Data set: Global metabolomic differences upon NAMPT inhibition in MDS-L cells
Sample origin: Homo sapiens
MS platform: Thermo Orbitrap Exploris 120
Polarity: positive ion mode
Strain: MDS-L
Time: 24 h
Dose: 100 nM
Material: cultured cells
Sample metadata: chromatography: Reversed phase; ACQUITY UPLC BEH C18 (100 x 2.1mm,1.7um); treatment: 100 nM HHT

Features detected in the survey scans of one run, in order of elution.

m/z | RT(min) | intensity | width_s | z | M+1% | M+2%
357.152 | 1.90 | 7.1e4 | 2 | - | - | -
69.994 | 1.90 | 7.1e4 | 4 | - | - | -
236.957 | 1.90 | 5.5e4 | 5 | - | - | -
119.957 | 1.90 | 5.1e4 | 5 | - | - | -
262.238 | 1.90 | 3.6e5 | 1 | - | - | -
118.528 | 1.90 | 3.5e5 | 18 | - | - | -
334.186 | 1.90 | 2.3e5 | 2 | - | - | -
456.126 | 1.90 | 1.8e5 | 2 | - | - | -
876.519 | 1.90 | 1.7e5 | 6 | - | - | -
299.149 | 1.90 | 1.7e5 | 3 | - | - | -
203.081 | 1.90 | 1.7e5 | 1 | - | - | -
158.190 | 1.90 | 1.3e5 | 1 | - | - | -
203.085 | 1.90 | 1.3e5 | 1 | - | - | -
187.096 | 1.90 | 1.2e5 | 3 | - | - | -
362.217 | 1.90 | 9.5e4 | 3 | - | - | -
291.120 | 1.90 | 7.8e4 | 6 | - | - | -
277.105 | 1.90 | 7.0e4 | 4 | - | - | -
344.215 | 1.90 | 6.9e4 | 14 | - | - | -
135.970 | 1.90 | 6.7e4 | 7 | - | - | -
181.996 | 1.90 | 5.4e4 | 4 | - | - | -
213.148 | 1.90 | 4.2e4 | 1 | - | - | -
158.986 | 1.91 | 3.7e5 | 11 | - | - | -
876.118 | 1.91 | 3.5e5 | 5 | - | - | -
260.222 | 1.91 | 2.8e5 | 2 | - | - | -
267.157 | 1.91 | 1.9e5 | 3 | - | - | -
337.162 | 1.91 | 8.2e4 | 9 | - | - | -
879.316 | 1.91 | 7.9e4 | 5 | - | - | -
161.970 | 1.91 | 7.7e4 | 10 | - | - | -
879.116 | 1.91 | 6.8e4 | 5 | - | - | -
128.107 | 1.91 | 6.1e4 | 4 | - | - | -
254.047 | 1.91 | 5.7e4 | 1 | - | - | -
288.181 | 1.91 | 5.6e4 | 3 | - | - | -
91.505 | 1.91 | 4.5e5 | 16 | - | - | -
244.227 | 1.91 | 2.2e5 | 1 | - | - | -
112.528 | 1.91 | 1.6e5 | 12 | - | - | -
175.090 | 1.91 | 8.8e4 | 9 | - | - | -
183.988 | 1.91 | 8.6e4 | 4 | - | - | -
120.526 | 1.91 | 7.7e4 | 5 | - | - | -
130.905 | 1.91 | 6.8e4 | 11 | - | - | -
167.986 | 1.91 | 6.5e4 | 10 | - | - | -
108.023 | 1.91 | 6.2e4 | 13 | - | - | -
102.092 | 1.91 | 6.1e4 | 9 | - | - | -
113.060 | 1.91 | 6.0e4 | 3 | - | - | -
226.012 | 1.91 | 5.8e4 | 11 | - | - | -
345.227 | 1.92 | 1.4e5 | 2 | - | - | -
133.975 | 1.92 | 1.4e5 | 9 | - | - | -
274.165 | 1.92 | 9.6e4 | 2 | - | - | -
405.239 | 1.92 | 9.2e4 | 15 | - | - | -
199.169 | 1.92 | 8.5e4 | 2 | - | - | -
313.162 | 1.92 | 7.5e4 | 3 | - | - | -
882.516 | 1.92 | 7.2e4 | 5 | - | - | -
239.162 | 1.92 | 6.0e4 | 3 | - | - | -
213.076 | 1.92 | 5.7e4 | 5 | - | - | -
229.141 | 1.92 | 3.2e5 | 3 | - | - | -
195.993 | 1.92 | 2.9e5 | 16 | - | - | -
90.008 | 1.92 | 2.6e5 | 5 | - | - | -
279.120 | 1.92 | 2.4e5 | 2 | - | - | -
114.017 | 1.92 | 2.0e5 | 11 | - | - | -
140.996 | 1.92 | 1.3e5 | 11 | - | - | -
293.136 | 1.92 | 1.2e5 | 6 | - | - | -
875.717 | 1.92 | 1.2e5 | 2 | - | - | -
882.315 | 1.92 | 7.5e4 | 3 | - | - | -
188.978 | 1.92 | 6.2e4 | 8 | - | - | -
165.091 | 1.92 | 5.5e4 | 3 | - | - | -
194.154 | 1.92 | 3.6e4 | 2 | - | - | -
331.209 | 1.93 | 2.0e5 | 2 | - | - | -
174.957 | 1.93 | 1.9e5 | 10 | - | - | -
239.089 | 1.93 | 1.6e5 | 3 | - | - | -
309.227 | 1.93 | 1.2e5 | 2 | - | - | -
152.995 | 1.93 | 1.1e5 | 20 | - | - | -
178.991 | 1.93 | 1.1e5 | 7 | - | - | -
116.524 | 1.93 | 1.0e5 | 9 | - | - | -
309.131 | 1.93 | 6.8e4 | 6 | - | - | -
149.988 | 1.93 | 5.8e4 | 8 | - | - | -
114.967 | 1.93 | 4.7e4 | 2 | - | - | -
209.117 | 1.93 | 4.5e4 | 4 | - | - | -
274.201 | 1.93 | 4.4e4 | 1 | - | - | -
281.173 | 1.93 | 4.2e4 | 5 | - | - | -
409.184 | 1.93 | 4.1e4 | 4 | - | - | -
145.954 | 1.93 | 3.9e4 | 3 | - | - | -
876.318 | 1.93 | 3.0e5 | 7 | - | - | -
132.035 | 1.93 | 1.4e5 | 11 | - | - | -
251.125 | 1.93 | 1.3e5 | 6 | - | - | -
132.102 | 1.93 | 1.1e5 | 13 | - | - | -
454.293 | 1.93 | 9.6e4 | 4 | - | - | -
101.012 | 1.93 | 9.2e4 | 5 | - | - | -
302.196 | 1.93 | 7.9e4 | 2 | - | - | -
142.991 | 1.93 | 6.2e4 | 10 | - | - | -
125.096 | 1.93 | 4.8e4 | 4 | - | - | -
439.194 | 1.93 | 3.9e4 | 2 | - | - | -
313.237 | 1.93 | 3.7e4 | 2 | - | - | -
106.087 | 1.93 | 3.0e4 | 2 | - | - | -
145.122 | 1.93 | 4.3e5 | 2 | - | - | -
186.981 | 1.93 | 4.0e5 | 12 | - | - | -
199.094 | 1.93 | 2.1e5 | 2 | - | - | -
279.156 | 1.93 | 1.8e5 | 5 | - | - | -
153.091 | 1.93 | 1.3e5 | 2 | - | - | -
107.071 | 1.93 | 9.1e4 | 2 | - | - | -
167.107 | 1.93 | 8.7e4 | 7 | - | - | -
184.485 | 1.93 | 8.1e4 | 9 | - | - | -
177.127 | 1.93 | 6.5e4 | 2 | - | - | -
383.168 | 1.93 | 5.7e4 | 3 | - | - | -
351.141 | 1.93 | 5.6e4 | 4 | - | - | -
142.123 | 1.93 | 4.9e4 | 3 | - | - | -
107.020 | 1.93 | 4.9e4 | 4 | - | - | -
89.060 | 1.93 | 4.2e4 | 1 | - | - | -
193.122 | 1.93 | 4.1e4 | 2 | - | - | -
212.164 | 1.94 | 2.9e5 | 1 | - | - | -
361.222 | 1.94 | 1.8e5 | 12 | - | - | -
876.719 | 1.94 | 1.4e5 | 7 | - | - | -
257.136 | 1.94 | 1.4e5 | 2 | - | - | -
207.159 | 1.94 | 1.2e5 | 3 | - | - | -
290.196 | 1.94 | 6.4e4 | 2 | - | - | -
185.989 | 1.94 | 5.6e4 | 9 | - | - | -
101.096 | 1.94 | 5.2e4 | 7 | - | - | -
339.178 | 1.94 | 5.1e4 | 5 | - | - | -
297.242 | 1.94 | 4.6e4 | 2 | - | - | -
80.948 | 1.94 | 4.2e4 | 2 | - | - | -
327.142 | 1.94 | 3.6e4 | 2 | - | - | -
544.340 | 1.94 | 1.7e5 | 4 | - | - | -
252.157 | 1.94 | 1.6e5 | 1 | - | - | -
227.128 | 1.94 | 7.6e4 | 8 | - | - | -
237.109 | 1.94 | 5.7e4 | 4 | - | - | -
879.517 | 1.94 | 5.5e4 | 4 | - | - | -
329.194 | 1.94 | 4.9e4 | 2 | - | - | -
119.030 | 1.94 | 4.6e4 | 1 | - | - | -
125.530 | 1.94 | 4.5e4 | 2 | - | - | -
215.983 | 1.94 | 4.3e4 | 5 | - | - | -
102.509 | 1.94 | 4.3e4 | 2 | - | - | -
530.288 | 1.94 | 4.1e4 | 3 | - | - | -
367.209 | 1.95 | 2.1e5 | 3 | 1 | 22 | -
303.120 | 1.95 | 1.5e5 | 3 | - | - | -
327.217 | 1.95 | 1.4e5 | 2 | - | - | -
211.169 | 1.95 | 1.4e5 | 2 | - | - | -
269.139 | 1.95 | 1.0e5 | 7 | - | - | -
183.988 | 1.95 | 7.9e4 | 4 | - | - | -
249.110 | 1.95 | 7.5e4 | 4 | - | - | -
105.520 | 1.95 | 6.9e4 | 6 | - | - | -
264.157 | 1.95 | 6.5e4 | 2 | - | - | -
879.718 | 1.95 | 5.5e4 | 4 | - | - | -
283.153 | 1.95 | 5.2e4 | 7 | - | - | -
406.748 | 1.95 | 4.7e4 | 2 | - | - | -
417.282 | 1.95 | 4.5e4 | 2 | - | - | -
112.520 | 1.95 | 4.3e5 | 10 | - | - | -
207.018 | 1.95 | 4.2e5 | 12 | 1 | 9 | -
875.917 | 1.95 | 2.7e5 | 6 | 1 | 29 | -
353.157 | 1.95 | 2.2e5 | 3 | - | - | -
325.162 | 1.95 | 8.3e4 | 11 | - | - | -
349.258 | 1.95 | 7.1e4 | 2 | - | - | -
698.391 | 1.95 | 6.5e4 | 1 | - | - | -
371.240 | 1.95 | 6.2e4 | 2 | - | - | -
172.006 | 1.95 | 5.2e4 | 12 | - | - | -
119.514 | 1.95 | 4.3e4 | 2 | - | - | -
138.995 | 1.95 | 3.7e4 | 2 | - | - | -
233.078 | 1.96 | 2.9e5 | 2 | - | - | -
141.983 | 1.96 | 2.7e5 | 12 | - | - | -
88.509 | 1.96 | 2.3e5 | 66 | - | - | -
167.999 | 1.96 | 1.8e5 | 13 | - | - | -
165.991 | 1.96 | 1.6e5 | 12 | - | - | -
217.081 | 1.96 | 9.2e4 | 2 | - | - | -
383.204 | 1.96 | 9.2e4 | 12 | - | - | -
466.329 | 1.96 | 9.1e4 | 6 | - | - | -
268.063 | 1.96 | 6.9e4 | 1 | - | - | -
160.984 | 1.96 | 6.7e4 | 8 | - | - | -
545.344 | 1.96 | 6.4e4 | 2 | - | - | -
223.131 | 1.96 | 5.3e4 | 3 | - | - | -
402.263 | 1.96 | 5.0e4 | 6 | - | - | -
179.064 | 1.96 | 4.6e4 | 2 | - | - | -
205.060 | 1.96 | 3.7e5 | 1 | - | - | -
129.128 | 1.96 | 2.8e5 | 2 | - | - | -
281.139 | 1.96 | 1.6e5 | 2 | - | - | -
179.106 | 1.96 | 1.1e5 | 2 | - | - | -
239.127 | 1.96 | 9.3e4 | 4 | - | - | -
114.965 | 1.96 | 5.4e4 | 7 | - | - | -
185.997 | 1.96 | 5.1e4 | 6 | - | - | -
143.981 | 1.96 | 5.0e4 | 9 | - | - | -
150.996 | 1.96 | 5.0e4 | 8 | - | - | -
363.142 | 1.96 | 4.2e4 | 4 | - | - | -
119.014 | 1.97 | 3.1e5 | 15 | - | - | -
318.300 | 1.97 | 7.7e4 | 1 | - | - | -
365.157 | 1.97 | 7.2e4 | 6 | - | - | -
301.285 | 1.97 | 7.1e4 | 2 | - | - | -
111.117 | 1.97 | 6.9e4 | 3 | - | - | -
225.149 | 1.97 | 4.7e4 | 3 | - | - | -
441.210 | 1.97 | 3.6e4 | 2 | - | - | -
216.530 | 1.97 | 4.7e5 | 1 | 2 | 17 | -
379.070 | 1.97 | 3.4e5 | 2 | 1 | 20 | -
522.356 | 1.97 | 2.2e5 | 5 | 1 | 33 | -
217.527 | 1.97 | 1.9e5 | 2 | - | - | -
237.043 | 1.97 | 1.5e5 | 1 | - | - | -
184.001 | 1.97 | 1.4e5 | 11 | - | - | -
204.022 | 1.97 | 1.3e5 | 1 | - | - | -
216.196 | 1.97 | 1.2e5 | 2 | - | - | -
435.031 | 1.97 | 1.1e5 | 2 | - | - | -
380.164 | 1.97 | 1.0e5 | 2 | - | - | -
374.290 | 1.97 | 1.0e5 | 3 | - | - | -
307.151 | 1.97 | 9.4e4 | 6 | - | - | -
114.037 | 1.97 | 8.6e4 | 2 | - | - | -
352.133 | 1.97 | 8.3e4 | 2 | - | - | -
447.057 | 1.97 | 8.1e4 | 2 | - | - | -
